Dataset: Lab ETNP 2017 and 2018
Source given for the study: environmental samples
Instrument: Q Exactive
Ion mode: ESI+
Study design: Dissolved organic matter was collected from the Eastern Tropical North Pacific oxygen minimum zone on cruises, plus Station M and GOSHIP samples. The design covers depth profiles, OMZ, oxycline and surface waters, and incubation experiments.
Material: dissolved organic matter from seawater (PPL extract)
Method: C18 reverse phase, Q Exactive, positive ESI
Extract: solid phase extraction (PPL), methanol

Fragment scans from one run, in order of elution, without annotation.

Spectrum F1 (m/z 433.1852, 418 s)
strong (>30%): 415.171 355.154 327.159 401.163 267.138 337.144 157.102 145.101 309.149 295.134 107.086 387.177 341.177 161.097 105.070 93.070 373.165 109.065

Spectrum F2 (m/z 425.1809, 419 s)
strong (>30%): 287.128 301.144 329.139 347.150 227.107 269.118 375.142 333.133 283.133 241.123 407.167 315.123 259.134 95.049 231.101 393.154 117.091 255.102

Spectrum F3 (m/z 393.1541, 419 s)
strong (>30%): 393.153
medium (5-30%): 375.181 315.159 361.127 255.139 241.123 269.153 297.149 315.123 375.143 287.128 357.171 329.175 227.107 301.144 157.102 269.119 171.117

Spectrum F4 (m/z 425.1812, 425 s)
strong (>30%): 347.150 315.123 301.144 269.118 287.128 227.107 329.139 393.154 259.133 245.117 199.112 171.117 297.112 241.124 283.134 117.091 157.101 213.091

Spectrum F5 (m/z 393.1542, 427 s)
strong (>30%): 393.153
medium (5-30%): 375.181 315.159 269.154 255.138 283.133 297.149 357.171 343.155 269.118 287.164 199.112 241.122 329.175 301.144 227.107 287.128 361.126

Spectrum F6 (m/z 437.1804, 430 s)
strong (>30%): 437.184
medium (5-30%): 359.148 271.134 405.152 313.144 419.160 341.176 299.129 327.123 331.155 285.112 387.142 253.123 199.112 341.138 267.139 281.151 215.107

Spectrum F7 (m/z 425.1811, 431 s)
strong (>30%): 425.186 287.128 269.118 227.107 347.150
medium (5-30%): 329.139 301.144 315.123 283.133 255.138 123.081 213.092 245.117 241.124 255.103 173.096 375.140 229.122

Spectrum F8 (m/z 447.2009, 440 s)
strong (>30%): 447.206
medium (5-30%): 429.192 369.168 401.196 123.081 351.160 383.186 341.175 173.096 327.159 309.149 157.101 159.080 93.070 334.992 145.101 143.086 107.086

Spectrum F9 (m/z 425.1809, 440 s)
strong (>30%): 329.139 287.129 329.176 227.107 347.149 315.123 273.113 255.138 245.118 269.118 301.144 393.151 199.112 109.065 157.101 407.163 177.091 241.123

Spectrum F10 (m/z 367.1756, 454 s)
strong (>30%): 289.144 229.123 271.133 349.165 243.139 317.139 275.129 257.118 187.113 247.133 335.150 215.107 307.155 303.160 201.128 321.170 201.091 261.148

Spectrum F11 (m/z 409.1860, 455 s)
strong (>30%): 331.154 271.133 285.149 359.149 391.172 243.138 313.144 299.128 345.170 253.123 377.161 317.139 225.129 303.159 211.113 257.117 229.122 173.096

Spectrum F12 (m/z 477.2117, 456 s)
strong (>30%): 477.216
medium (5-30%): 459.203 173.096 339.159 399.183 95.049 445.189 183.117 119.086 177.092 279.138 107.086 353.173 321.148 171.117 283.134 215.107 151.076

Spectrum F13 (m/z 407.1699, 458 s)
strong (>30%): 407.168
medium (5-30%): 329.138 389.200 329.175 375.141 347.149 241.123 269.153 311.164 283.133 371.186 301.143 269.119 227.108 171.117 283.169 389.155 297.148

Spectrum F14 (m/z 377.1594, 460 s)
strong (>30%): 377.158
medium (5-30%): 359.187 299.164 299.128 313.181 271.134 359.149 331.191 257.118 345.134 271.165 229.122 281.154 317.142 327.160 169.102 285.149 239.143

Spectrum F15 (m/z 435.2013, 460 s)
strong (>30%): 435.205
medium (5-30%): 357.170 417.189 339.159 311.165 371.188 297.149 325.144 119.085 399.178 109.065 255.139 385.164 403.137 403.183 173.096 135.081 343.154

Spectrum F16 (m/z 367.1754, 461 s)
strong (>30%): 289.144 367.181 229.122 243.138 187.112 271.133 349.165 317.139 307.154 275.128 215.107 335.150 321.169 159.117 261.149 257.118 201.128 173.097

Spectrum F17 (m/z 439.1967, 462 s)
strong (>30%): 343.154 283.133 287.128 361.165 389.157 269.117 241.124 329.139 301.144 311.128 297.148 371.146 181.086 407.175 109.066 255.138 259.132 157.102

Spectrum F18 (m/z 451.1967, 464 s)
strong (>30%): 451.202
medium (5-30%): 373.162 433.181 313.144 355.192 157.101 419.169 295.133 123.081 327.159 341.139 355.154 107.086 215.107 257.118 119.085 253.123 309.148

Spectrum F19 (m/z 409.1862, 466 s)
strong (>30%): 331.154 271.133 299.128 313.144 359.149 391.173 285.148 377.157 317.139 257.118 253.123 229.123 345.170 225.127 211.112 243.139 257.153 187.112

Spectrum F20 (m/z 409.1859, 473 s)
strong (>30%): 409.191 331.154 391.172 271.134 285.149 377.160 253.123
medium (5-30%): 359.149 257.118 332.121 299.128 211.113 267.139 349.165 229.123 317.139 299.164 107.086

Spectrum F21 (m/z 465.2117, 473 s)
strong (>30%): 465.216
medium (5-30%): 123.081 267.139 107.086 119.086 369.170 173.097 355.192 327.160 183.117 309.149 387.181 133.102 121.101 109.065 447.201 177.091 201.092

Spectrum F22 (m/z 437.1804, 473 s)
strong (>30%): 437.175
medium (5-30%): 341.174 419.215 257.118 405.150 327.158 157.101 387.186 267.136 253.124 215.107 109.065 281.152 359.188 299.163 257.153 313.142 299.127

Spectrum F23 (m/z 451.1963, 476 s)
strong (>30%): 451.202
medium (5-30%): 271.133 373.164 253.123 267.138 419.173 433.180 229.123 341.138 387.180 199.112 355.154 313.144 123.081 241.123 161.096 175.112 201.091

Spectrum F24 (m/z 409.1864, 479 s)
strong (>30%): 409.190 101.060
medium (5-30%): 331.154 391.172 285.149 359.148 271.134 299.129 215.107 229.122 313.144 173.097 253.123 257.117 317.138 121.101 257.155 303.159

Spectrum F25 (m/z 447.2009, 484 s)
strong (>30%): 429.185 415.180 309.149 107.086 133.101 159.081 121.101 135.081 109.065 351.160 397.165 157.101 171.117 173.097 95.086 95.049 161.097 281.154

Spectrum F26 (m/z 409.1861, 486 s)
strong (>30%): 409.191 331.154 285.149 299.128 271.133 243.138 359.149 377.159 313.144
medium (5-30%): 215.107 257.118 229.123 133.102 253.123 317.139 391.171 171.117 299.165

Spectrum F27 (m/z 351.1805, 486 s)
strong (>30%): 351.185 333.170 273.149 301.144 259.133 245.155 231.138 287.164 255.139 217.122 319.155 185.133 305.175 159.117 291.160 213.127 171.117 227.143

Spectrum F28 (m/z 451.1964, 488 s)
strong (>30%): 451.201
medium (5-30%): 419.167 119.086 355.192 281.154 123.081 299.128 267.138 161.096 313.144 109.065 173.097 341.139 433.229 225.128 271.133 373.164 133.101

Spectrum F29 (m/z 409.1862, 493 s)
strong (>30%): 409.191 271.133 331.154 377.159 243.139
medium (5-30%): 359.149 299.129 391.174 95.086 285.149 229.123 211.112 133.101 215.106 349.167 317.139 257.118 313.147

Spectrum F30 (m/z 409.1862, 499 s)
strong (>30%): 409.190
medium (5-30%): 271.134 331.154 299.129 377.158 313.144 317.139 257.117 229.123 119.086 303.160 349.165 211.112 253.125 215.108 285.149 243.139 299.165

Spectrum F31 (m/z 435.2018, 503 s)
strong (>30%): 417.189 357.171 325.144 197.132 297.150 385.165 119.086 279.138 283.134 109.065 161.097 403.177 121.101 185.133 105.070 187.112 357.208 209.133

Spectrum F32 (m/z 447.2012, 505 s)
strong (>30%): 447.206
medium (5-30%): 133.065 429.230 267.138 429.188 415.174 109.065 145.101 323.165 107.086 121.102
weak (<5%): 309.149 159.081 135.081 105.070 299.165 143.086 351.196

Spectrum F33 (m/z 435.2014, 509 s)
strong (>30%): 357.170 417.187 403.172 107.086 339.161 145.101 297.149 251.143 329.177 311.164 121.101 325.143 237.128 95.086 109.065 123.080 229.123 135.081

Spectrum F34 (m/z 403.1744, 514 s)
strong (>30%): 403.173
medium (5-30%): 385.202 325.180 371.148 209.133 265.122 357.207 311.164 119.086 297.149 367.191 343.154 95.086 297.185 353.175 339.197 223.148 265.159

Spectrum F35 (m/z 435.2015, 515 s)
strong (>30%): 435.207
medium (5-30%): 357.169 297.150 417.184 403.178 325.144 119.086 109.065 161.096 269.154 371.185 107.086 385.165 311.165 157.102 283.134 173.096 123.081

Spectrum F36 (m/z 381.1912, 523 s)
strong (>30%): 381.195 303.160 271.133 243.139 285.149 229.123 349.166 331.155 187.112 257.118 257.154 201.128 225.129
medium (5-30%): 317.175 289.144 197.132 159.117 321.172

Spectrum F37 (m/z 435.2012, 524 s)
strong (>30%): 435.205
medium (5-30%): 403.174 297.149 123.081 417.192 269.154 279.138 119.086 133.101 121.102 229.123 241.122 311.164 109.065 171.117 107.086 375.180 255.139

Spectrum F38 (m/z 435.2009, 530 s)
strong (>30%): 435.205
medium (5-30%): 357.170 325.144 403.175 157.101 159.117 107.086 329.175 121.101 417.191 283.171 171.117 297.148 343.154 311.165 119.086 315.160 251.143

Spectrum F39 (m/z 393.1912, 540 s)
strong (>30%): 393.194 315.160
medium (5-30%): 361.165 283.133 255.138 199.112 333.170 301.144 269.154 315.196 273.148 241.122 297.149 375.180 227.107 161.096 133.102 157.102

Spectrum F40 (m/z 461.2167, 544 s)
strong (>30%): 429.190 119.086 109.065 107.086 93.070 109.101 145.101 383.185 281.154 187.112 161.096 157.102 213.092 337.181 173.133 443.203 243.139 169.101

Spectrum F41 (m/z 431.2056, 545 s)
strong (>30%): 119.086 95.086 399.180 353.176 413.235 413.195 121.101 197.133 81.070 325.180 159.117 187.113 109.065 311.165 133.101 123.081 173.133 145.101

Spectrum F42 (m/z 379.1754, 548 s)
strong (>30%): 379.172 301.181 361.202 241.123 157.101 329.175 283.170
medium (5-30%): 199.112 287.165 133.101 217.123 255.138 171.117 347.186 187.112 231.138 83.049 105.070

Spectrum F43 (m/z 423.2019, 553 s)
strong (>30%): 423.206 107.086
medium (5-30%): 109.065 253.123 285.148 159.117 119.086 133.101 211.112 239.107 257.154 121.101 391.176 123.080 225.128 271.133 125.060 373.166

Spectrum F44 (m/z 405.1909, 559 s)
strong (>30%): 405.189
medium (5-30%): 157.101 387.221 267.138 373.162 119.086 387.179 327.195 225.128 309.185 327.158 159.117 107.085 211.112 313.143 133.101 171.117 281.154

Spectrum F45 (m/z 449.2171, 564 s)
strong (>30%): 449.223
medium (5-30%): 417.192 133.102 157.101 107.086 399.181 159.080 123.081 353.175 431.203 109.065 297.149 173.097 119.086 339.160 199.111 135.080 279.137

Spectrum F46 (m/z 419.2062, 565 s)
strong (>30%): 419.210
medium (5-30%): 119.086 387.180 281.154 145.102 401.232 341.176 359.187 159.117 105.070 121.102 369.170 267.139 95.086 93.070 161.097 183.118 327.159

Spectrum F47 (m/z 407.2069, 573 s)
strong (>30%): 407.212 255.139
medium (5-30%): 269.155 241.122 107.086 357.170 329.176 133.101 283.134 389.196 213.128 315.159 187.112 157.102 347.186 287.165 95.086 173.097

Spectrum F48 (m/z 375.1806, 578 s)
strong (>30%): 375.178 297.149
medium (5-30%): 315.159 297.185 357.207 343.155 255.138 195.118 119.086 283.169 209.132 241.124 223.113 213.128 241.159 283.134 145.102 237.128

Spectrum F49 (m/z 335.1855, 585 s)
strong (>30%): 335.184 317.211
medium (5-30%): 303.159 257.154 275.165 275.128 243.138 229.159 173.132 285.149 230.163 215.143 187.112 215.108 173.096 95.086 121.101 171.117

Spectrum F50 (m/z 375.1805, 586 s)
strong (>30%): 375.178
medium (5-30%): 297.186 315.159 343.192 255.138 357.208 343.161 121.101 297.149 171.117 157.101 237.129 81.070 283.134 119.086 213.128 159.117 161.096

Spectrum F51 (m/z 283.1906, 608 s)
strong (>30%): 109.101 95.086 283.193 123.117 163.148 107.086 205.159 135.081 165.164 121.101 209.154 153.091 149.096 233.154 135.117 139.076 195.102 191.143

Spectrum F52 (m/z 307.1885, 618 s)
strong (>30%): 307.191
medium (5-30%): 289.218 95.086 276.116 109.102 119.086 121.101 173.132 107.086 147.117 133.102 145.102 159.118 187.112 187.149 123.117 261.223 173.098

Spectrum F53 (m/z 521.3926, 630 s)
strong (>30%): 521.390
medium (5-30%): 95.086 119.085 107.086 121.101 147.081 93.070 161.096 81.070 123.117 109.101 133.101 159.117 147.117 157.102 163.112 121.064 97.102

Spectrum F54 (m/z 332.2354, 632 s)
strong (>30%): 91.054 240.269

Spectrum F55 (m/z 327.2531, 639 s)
strong (>30%): 327.251 295.227 277.217
medium (5-30%): 95.086 81.070 310.311 109.101 121.101 93.070 107.086 309.243 95.049 135.117 83.086 133.101
weak (<5%): 119.086 99.081 151.112

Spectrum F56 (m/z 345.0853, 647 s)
strong (>30%): 345.086
medium (5-30%): 109.101 278.221 313.181
weak (<5%): 175.112 95.086 81.070 121.101 107.086 250.225 285.187 83.086 330.063 171.117 147.117 267.176 133.102 123.081

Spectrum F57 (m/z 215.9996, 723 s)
strong (>30%): 87.977 173.989
medium (5-30%): 175.098
weak (<5%): 134.072

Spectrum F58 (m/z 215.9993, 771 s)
strong (>30%): 87.977 173.989
medium (5-30%): 175.098
weak (<5%): 134.072

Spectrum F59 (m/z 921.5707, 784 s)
strong (>30%): 921.572 329.028
medium (5-30%): 693.360 667.345 555.221 270.986 581.236 311.259 660.601 424.388 198.965
weak (<5%): 423.385 273.181 411.323 286.982 91.871 361.389 270.138

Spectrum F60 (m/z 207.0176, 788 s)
strong (>30%): 115.964 133.975
medium (5-30%): 184.002 156.991 165.991 116.972

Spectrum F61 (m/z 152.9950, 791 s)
strong (>30%): 89.002 111.968 98.007 112.018 100.014 129.979
medium (5-30%): 117.960 88.953 135.970 88.004 101.011 140.976 98.017 97.010 79.997 115.964 111.020 118.968
